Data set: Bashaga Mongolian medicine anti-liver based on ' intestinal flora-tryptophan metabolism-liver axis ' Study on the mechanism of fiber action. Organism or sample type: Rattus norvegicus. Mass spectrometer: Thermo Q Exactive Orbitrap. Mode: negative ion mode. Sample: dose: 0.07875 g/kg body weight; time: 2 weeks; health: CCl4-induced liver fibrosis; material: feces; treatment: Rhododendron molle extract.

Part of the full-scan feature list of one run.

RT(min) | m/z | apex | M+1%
2.02 | 233.8795 | 5.8e4 | -
2.02 | 142.8748 | 5.6e4 | -
2.02 | 134.9868 | 5.2e4 | -
2.02 | 163.9127 | 5.1e4 | -
2.02 | 144.9422 | 4.6e4 | -
2.02 | 189.8505 | 4.4e4 | -
2.02 | 305.8606 | 3.3e4 | -
2.02 | 369.8436 | 2.6e4 | -
2.02 | 169.8939 | 2.6e4 | -
2.05 | 190.9277 | 4.2e5 | -
2.05 | 176.9613 | 3.1e5 | -
2.05 | 276.8678 | 2.4e5 | -
2.05 | 231.8823 | 1.7e5 | -
2.05 | 102.9475 | 1.7e5 | -
2.05 | 247.8923 | 1.6e5 | 12
2.05 | 196.8844 | 1.2e5 | -
2.05 | 206.8602 | 1.1e5 | -
2.05 | 203.8553 | 1.0e5 | -
2.05 | 324.8461 | 8.3e4 | -
2.05 | 177.8439 | 8.0e4 | -
2.05 | 152.8940 | 7.4e4 | -
2.05 | 180.9118 | 7.2e4 | -
2.05 | 309.8562 | 6.7e4 | -
2.05 | 258.9017 | 6.2e4 | -
2.05 | 200.8804 | 6.2e4 | -
2.05 | 263.8766 | 6.0e4 | -
2.05 | 118.9315 | 5.6e4 | -
2.05 | 233.8556 | 5.5e4 | -
2.05 | 192.9282 | 5.4e4 | -
2.05 | 244.8967 | 5.4e4 | -
2.05 | 304.9149 | 5.3e4 | -
2.05 | 262.8583 | 5.3e4 | -
2.05 | 308.8737 | 5.3e4 | -
2.05 | 337.8767 | 5.1e4 | -
2.05 | 297.8272 | 4.5e4 | -
2.05 | 297.7333 | 4.4e4 | -
2.05 | 303.8868 | 4.4e4 | -
2.05 | 186.8553 | 4.3e4 | -
2.05 | 173.8624 | 4.2e4 | -
2.05 | 230.8815 | 4.2e4 | -
2.05 | 336.8587 | 4.2e4 | -
2.05 | 178.9151 | 4.2e4 | -
2.05 | 235.8435 | 4.1e4 | -
2.05 | 366.7763 | 3.6e4 | -
2.05 | 228.9042 | 3.4e4 | -
2.05 | 267.8073 | 3.3e4 | -
2.05 | 295.9052 | 3.3e4 | -
2.05 | 138.9058 | 3.2e4 | -
2.05 | 296.8101 | 3.1e4 | -
2.05 | 232.8972 | 3.0e4 | -
2.05 | 188.9324 | 3.0e4 | -
2.05 | 163.9504 | 3.0e4 | -
2.05 | 218.8528 | 2.9e4 | -
2.05 | 250.8462 | 2.9e4 | -
2.05 | 247.8989 | 2.9e4 | -
2.05 | 125.8978 | 2.9e4 | -
2.05 | 256.8931 | 2.8e4 | -
2.05 | 250.9076 | 2.7e4 | -
2.05 | 256.8462 | 2.7e4 | -
2.09 | 249.8487 | 5.4e5 | -
2.09 | 205.8391 | 3.7e5 | -
2.09 | 251.8458 | 3.5e5 | -
2.09 | 207.8362 | 3.5e5 | -
2.09 | 125.8720 | 2.2e5 | -
2.09 | 208.9359 | 1.9e5 | -
2.09 | 215.8681 | 1.3e5 | -
2.09 | 224.9209 | 1.2e5 | -
2.09 | 291.8837 | 9.9e4 | -
2.09 | 217.8652 | 8.0e4 | -
2.09 | 246.8863 | 7.8e4 | -
2.09 | 278.8649 | 6.9e4 | -
2.09 | 327.5607 | 6.5e4 | -
2.09 | 241.9112 | 6.1e4 | -
2.09 | 200.8581 | 4.2e4 | -
2.09 | 165.8431 | 4.1e4 | -
2.09 | 159.8859 | 4.0e4 | -
2.09 | 209.9184 | 4.0e4 | -
2.09 | 206.8239 | 3.9e4 | -
2.09 | 295.7362 | 3.8e4 | -
2.09 | 230.8747 | 3.8e4 | -
2.09 | 172.8626 | 3.5e4 | -
2.09 | 189.8699 | 3.5e4 | -
2.09 | 326.8463 | 3.4e4 | -
2.09 | 241.7931 | 3.4e4 | -
2.09 | 114.9504 | 3.4e4 | -
2.09 | 257.8563 | 3.2e4 | -
2.09 | 231.8944 | 3.0e4 | -
2.09 | 105.9346 | 3.0e4 | -
2.09 | 225.8718 | 2.9e4 | -
2.09 | 339.7574 | 2.9e4 | -
2.09 | 233.8432 | 2.9e4 | -
2.09 | 310.8574 | 2.7e4 | -
2.09 | 184.9334 | 2.7e4 | -
2.13 | 259.8776 | 2.0e5 | -
2.13 | 226.8693 | 1.5e5 | -
2.13 | 216.8803 | 1.1e5 | -
2.13 | 161.8489 | 1.1e5 | -
2.13 | 163.8460 | 1.1e5 | -
2.13 | 133.0131 | 9.3e4 | -
2.13 | 218.8760 | 7.8e4 | -
2.13 | 187.8499 | 6.1e4 | -
2.13 | 286.8966 | 5.8e4 | -
2.13 | 205.9150 | 4.6e4 | -
2.13 | 171.8652 | 4.3e4 | -
2.13 | 185.8921 | 4.0e4 | -
2.13 | 316.7784 | 3.7e4 | -
2.13 | 174.8631 | 3.4e4 | -
2.13 | 118.9974 | 3.0e4 | -
2.13 | 251.8899 | 2.9e4 | -
2.13 | 290.8537 | 2.8e4 | -
2.13 | 129.8661 | 2.8e4 | -
2.16 | 222.8738 | 3.4e5 | -
2.16 | 157.8620 | 1.5e5 | -
2.16 | 209.8332 | 1.2e5 | -
2.16 | 203.8446 | 9.3e4 | -
2.16 | 226.9088 | 6.8e4 | -
2.16 | 261.8749 | 6.2e4 | -
2.16 | 214.8919 | 5.7e4 | -
2.16 | 188.8576 | 5.6e4 | -
2.16 | 362.8755 | 5.1e4 | -
2.16 | 194.9962 | 4.5e4 | -
2.16 | 116.9232 | 4.3e4 | -
2.16 | 196.9257 | 3.8e4 | -
2.16 | 204.9020 | 3.6e4 | -
2.16 | 153.0217 | 3.1e4 | -
2.16 | 338.8590 | 3.0e4 | -
2.16 | 322.8866 | 2.8e4 | -
2.16 | 181.8967 | 2.7e4 | -
2.20 | 224.8707 | 3.2e5 | -
2.20 | 202.9408 | 5.5e4 | -
2.20 | 247.8534 | 3.5e4 | -
2.20 | 244.8844 | 3.4e4 | -
2.20 | 229.9155 | 3.0e4 | -
2.23 | 232.8583 | 2.1e5 | -
2.23 | 240.9018 | 1.5e5 | -
2.23 | 234.8555 | 1.3e5 | -
2.23 | 220.8340 | 6.5e4 | -
2.23 | 205.8524 | 6.2e4 | -
2.23 | 217.8536 | 5.4e4 | -
2.23 | 290.9684 | 5.4e4 | -
2.23 | 228.8664 | 4.3e4 | -
2.23 | 174.0400 | 3.6e4 | -
2.23 | 228.8206 | 3.0e4 | -
2.23 | 280.9401 | 2.8e4 | -
2.23 | 182.8959 | 2.8e4 | -
2.23 | 201.9802 | 2.7e4 | -
2.27 | 199.8494 | 3.5e5 | -
2.27 | 225.9262 | 3.4e5 | -
2.27 | 176.8361 | 3.1e5 | -
2.27 | 178.8332 | 2.7e5 | -
2.27 | 245.9708 | 2.0e5 | -
2.27 | 127.8691 | 1.7e5 | -
2.27 | 201.8473 | 1.6e5 | -
2.27 | 204.8632 | 1.5e5 | -
2.27 | 270.9108 | 1.3e5 | -
2.27 | 272.9079 | 1.0e5 | -
2.27 | 180.8303 | 8.6e4 | -
2.27 | 276.0037 | 7.4e4 | -
2.27 | 297.9299 | 6.9e4 | -
2.27 | 213.8826 | 6.6e4 | -
2.27 | 228.9679 | 6.3e4 | -
2.27 | 378.9294 | 5.9e4 | -
2.27 | 180.9180 | 5.0e4 | -
2.27 | 144.8719 | 4.3e4 | -
2.27 | 324.9487 | 3.5e4 | -
2.27 | 288.9528 | 3.4e4 | -
2.27 | 165.8935 | 3.4e4 | -
2.27 | 181.8381 | 3.4e4 | -
2.27 | 235.9415 | 3.3e4 | -
2.27 | 292.9941 | 3.3e4 | -
2.27 | 244.9626 | 2.9e4 | -
2.27 | 262.9608 | 2.8e4 | -
2.27 | 307.9586 | 2.7e4 | -
2.27 | 259.9993 | 2.7e4 | -
2.27 | 276.8965 | 2.6e4 | -
2.31 | 231.0231 | 5.9e4 | -
2.31 | 116.0341 | 5.8e4 | -
2.31 | 322.1143 | 3.8e4 | -
2.31 | 217.0826 | 3.0e4 | -
2.31 | 249.0307 | 2.6e4 | -
2.34 | 122.8930 | 5.5e5 | -
2.34 | 262.0020 | 5.0e5 | 8
2.34 | 216.8532 | 2.5e5 | -
2.34 | 103.9189 | 2.2e5 | -
2.34 | 124.8900 | 1.9e5 | -
2.34 | 278.9921 | 1.6e5 | -
2.34 | 260.9941 | 1.5e5 | -
2.34 | 215.9960 | 1.3e5 | -
2.34 | 246.0294 | 9.6e4 | -
2.34 | 315.9217 | 7.8e4 | -
2.34 | 335.0759 | 7.1e4 | -
2.34 | 251.9731 | 7.1e4 | -
2.34 | 230.0247 | 6.8e4 | -
2.34 | 240.9364 | 6.4e4 | -
2.34 | 297.9826 | 6.1e4 | -
2.34 | 218.0118 | 6.0e4 | -
2.34 | 267.9562 | 6.0e4 | -
2.34 | 234.0069 | 5.9e4 | -
2.34 | 205.8604 | 5.7e4 | -
2.34 | 149.9121 | 5.5e4 | -
